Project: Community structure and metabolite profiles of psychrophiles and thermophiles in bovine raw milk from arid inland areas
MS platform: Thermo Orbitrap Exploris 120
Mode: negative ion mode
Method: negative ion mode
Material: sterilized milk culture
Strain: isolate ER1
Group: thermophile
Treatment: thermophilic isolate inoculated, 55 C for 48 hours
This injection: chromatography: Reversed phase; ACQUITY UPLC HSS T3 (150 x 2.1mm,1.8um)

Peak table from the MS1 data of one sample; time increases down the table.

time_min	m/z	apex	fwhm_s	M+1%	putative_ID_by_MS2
6.77	445.2218	6.0e5	28	-
6.77	831.6601	5.8e5	20	65
6.77	371.2232	3.3e5	2	-
6.78	511.3468	1.1e6	2	38
6.78	397.3689	4.7e5	18	-
6.78	845.6764	2.4e5	12	-
6.78	648.4514	2.0e5	2	-
6.78	467.3198	2.0e5	2	-
6.79	311.2020	6.7e5	2	29
6.79	424.2131	2.7e5	20	31
6.79	576.4312	5.0e6	2	32
6.79	832.6077	1.3e6	22	52	C45H87NO10P-
6.79	551.3420	9.6e5	2	41
6.79	531.4272	9.1e5	8	36
6.79	858.6792	7.6e5	19	-
6.79	592.3685	6.2e5	2	34
6.79	201.0406	4.3e5	25	-
6.79	509.3313	2.5e5	2	-
6.80	117.9288	1.5e6	5	-
6.80	858.6234	3.4e5	19	-
6.80	591.4644	2.8e5	10	-
6.80	604.4265	5.3e5	2	32
6.80	644.4582	2.0e5	3	-
6.81	658.4732	2.2e5	3	-
6.81	537.4169	2.0e5	6	-
6.81	297.2437	1.2e6	4	21
6.82	736.5264	2.8e5	10	-
6.82	725.4990	2.8e5	8	-
6.82	331.2678	2.6e5	17	-
6.82	451.3256	2.1e5	3	-
6.82	784.5896	2.0e5	17	-
6.82	694.4557	9.2e5	2	65
6.82	323.1718	4.1e5	3	-
6.83	347.1716	2.4e7	2	22
6.83	301.1663	2.9e6	2	17	C15H25O6-
6.83	546.4204	1.7e6	2	31
6.83	337.1432	1.5e6	2	21
6.83	618.4418	6.5e5	3	-
6.83	603.3403	3.4e5	2	-
6.83	735.5217	6.2e5	15	-
6.83	804.5764	4.2e5	20	-
6.84	117.9288	1.9e6	2	-
6.84	491.3208	8.8e5	2	34
6.84	742.5414	3.2e5	25	61
6.84	834.6177	2.5e5	16	-
6.84	652.4113	2.4e5	2	-
6.84	116.9287	1.8e7	6	-
6.84	673.4820	7.8e5	27	-	PA 34:1, C37H71O8P [M-H]-
6.84	693.4750	5.7e5	19	-
6.84	831.5967	5.0e5	21	-
6.84	505.4262	3.9e5	15	-
6.84	672.4688	3.6e5	12	-
6.84	716.5243	2.5e5	21	-
6.84	613.3903	2.1e5	14	-
6.85	459.4211	2.0e5	25	-
6.86	590.4471	2.4e6	5	37	C32H64NO6S-
6.86	369.3375	4.2e5	16	-
6.86	548.3995	1.6e6	2	27
6.86	715.6286	2.1e5	20	-
6.86	487.4011	2.0e5	16	-
6.87	355.3218	6.2e5	36	-
6.87	862.6769	3.0e5	22	-
6.87	735.9816	2.7e5	13	-
6.87	770.5784	2.7e5	26	-
6.87	117.9288	2.2e6	2	-
6.87	783.5901	2.0e5	19	-
6.88	755.5602	4.7e5	28	-
6.88	609.4048	3.1e5	2	-
6.88	602.4470	3.0e6	3	34
6.88	631.4773	5.9e5	2	42
6.88	861.5508	2.3e5	12	64
6.88	694.4755	2.1e5	6	-
6.89	299.2018	1.3e6	2	25
6.89	620.4573	7.8e5	5	-
6.89	395.1893	4.1e5	3	-
6.89	722.9739	3.4e5	15	-
6.89	545.3084	2.7e5	1	-
6.89	297.0474	2.5e5	3	-
6.89	611.1151	2.1e5	16	-
6.89	953.5286	2.0e5	29	-
6.89	223.0285	4.4e5	3	-
6.90	493.3362	5.7e6	3	33
6.90	379.1914	3.1e5	9	-
6.90	735.4800	2.2e5	17	58
6.91	722.4710	3.8e5	13	-
6.91	409.2447	4.4e5	22	-
6.91	577.4490	3.7e5	9	-
6.91	621.4609	3.1e5	6	-
6.91	674.4826	3.0e5	18	-
6.91	515.2175	2.9e5	27	-
6.91	681.5097	2.9e5	25	-
6.91	775.5447	2.8e5	14	-
6.91	457.2484	2.7e5	22	-
6.91	447.2184	2.4e5	24	-
6.91	782.5774	2.3e5	15	-
6.91	881.6523	1.9e5	20	-
6.92	117.9288	2.7e6	3	-
6.92	632.4569	1.6e6	3	35
6.92	671.4670	9.9e5	34	-	PA 34:2, C37H69O8P [M-H]-
6.92	405.3040	7.1e5	13	-
6.92	591.4676	4.9e5	4	56
6.92	377.2408	2.7e5	3	-
6.92	788.5485	2.3e5	20	-
6.92	705.4705	2.3e5	10	-
6.92	713.6135	1.9e5	28	-
6.92	697.4818	2.5e5	21	-
6.93	465.3411	6.1e5	3	34
6.93	731.4870	2.2e5	14	54
6.93	588.4310	5.7e6	2	37	C32H62NO6S-
6.93	747.5191	9.6e5	38	-	PG 34:1, C40H77O10P [M-H]-
6.93	733.5034	5.1e5	28	-
6.93	647.4686	4.1e5	19	48
6.93	723.9811	3.5e5	10	66
6.93	681.4518	2.7e5	2	-
6.93	406.3071	2.2e5	6	-
6.93	505.3936	4.5e7	2	33
6.93	616.4623	2.3e6	3	40
6.93	456.2527	9.9e5	30	-
6.93	370.1606	9.0e5	45	-
6.93	646.4732	7.5e5	3	-
6.93	605.3194	6.5e5	1	26
6.93	508.3916	5.9e5	2	27
6.93	395.3895	4.5e5	29	-
6.93	469.2117	4.0e5	22	-
6.93	575.4728	3.2e5	16	-
6.93	587.5087	3.0e5	31	-
6.93	508.3525	2.4e5	6	-
6.93	798.5728	2.3e5	6	-
6.93	487.3434	2.2e5	3	-
6.93	707.4884	2.1e5	22	-
6.94	503.3775	3.8e6	2	32
6.94	628.4624	1.2e6	4	40
6.94	640.2023	2.1e5	30	-
6.95	507.3532	3.5e5	3	-
6.96	117.9288	3.4e6	3	-
6.96	495.3515	2.3e6	2	30
6.96	539.3548	7.0e5	2	32
6.96	781.5770	3.9e5	26	-
6.96	700.4939	2.0e5	17	-
6.97	369.1592	3.6e6	44	-
6.97	455.2504	3.6e6	35	-	C20H39O11-
6.97	600.4313	1.4e6	2	30
6.97	337.1876	8.1e5	2	21
6.97	572.4363	7.4e5	3	-
6.97	503.3969	4.9e5	6	41
6.97	291.1819	3.3e5	2	-
6.97	744.5557	2.1e5	8	-
6.97	116.9287	3.0e7	8	-
6.97	708.4728	1.5e6	2	47
6.97	519.3724	7.9e5	2	28
6.97	723.4774	4.6e5	14	-
6.97	850.6424	3.5e5	30	-
6.97	475.3431	2.9e5	3	-
6.97	756.5616	2.3e5	18	-
6.98	876.6572	3.6e5	46	-
6.98	669.4514	2.5e5	25	-
6.98	665.4677	8.6e5	2	39
6.99	547.4042	3.2e5	2	-
6.99	377.2407	2.8e5	5	-
6.99	539.3784	2.4e5	2	-
6.99	625.4150	4.2e6	2	41
6.99	405.2682	1.1e6	3	17
6.99	573.4399	2.6e5	3	-
6.99	658.4729	2.3e5	1	-
6.99	462.0987	1.9e5	38	-
7.01	634.4732	1.9e6	3	34
7.01	405.7699	5.4e5	2	34
7.01	690.3724	3.1e5	2	49
7.01	116.9231	2.6e5	8	-
7.01	333.0502	2.4e5	43	-
7.01	589.4139	2.4e5	1	-
7.01	624.4307	2.3e5	2	-
7.01	590.4468	1.2e7	2	36	C32H64NO6S-
7.01	604.4626	6.6e6	2	38
7.01	117.9288	3.8e6	5	-
7.01	323.1539	7.5e5	3	25
7.02	833.5194	2.4e5	22	-
7.02	494.3612	1.9e5	22	-
7.02	642.4782	2.5e6	2	45
7.03	398.2058	3.7e5	12	-
7.03	589.4869	2.1e5	21	-
7.03	479.3568	5.5e5	4	-
7.03	584.4360	3.7e5	2	41
7.03	419.3200	3.5e5	2	-
7.03	116.9234	2.2e5	4	-
7.04	648.4908	3.1e5	3	-
7.04	451.2740	1.6e6	5	33
7.04	497.2791	4.9e5	4	-
7.04	514.2695	2.2e5	3	-
7.05	722.4897	3.3e6	2	49
7.05	646.4730	4.7e5	3	-
7.05	371.1550	4.0e5	40	-
7.05	375.2575	2.4e5	36	-
7.05	569.3868	2.1e5	2	-
7.05	712.6103	3.5e5	39	-
7.06	529.2812	3.9e6	3	35
7.06	614.4466	1.3e6	2	39
7.06	447.0646	4.5e5	3	41
7.06	519.2533	2.8e5	2	31
7.07	572.4366	5.7e5	2	29
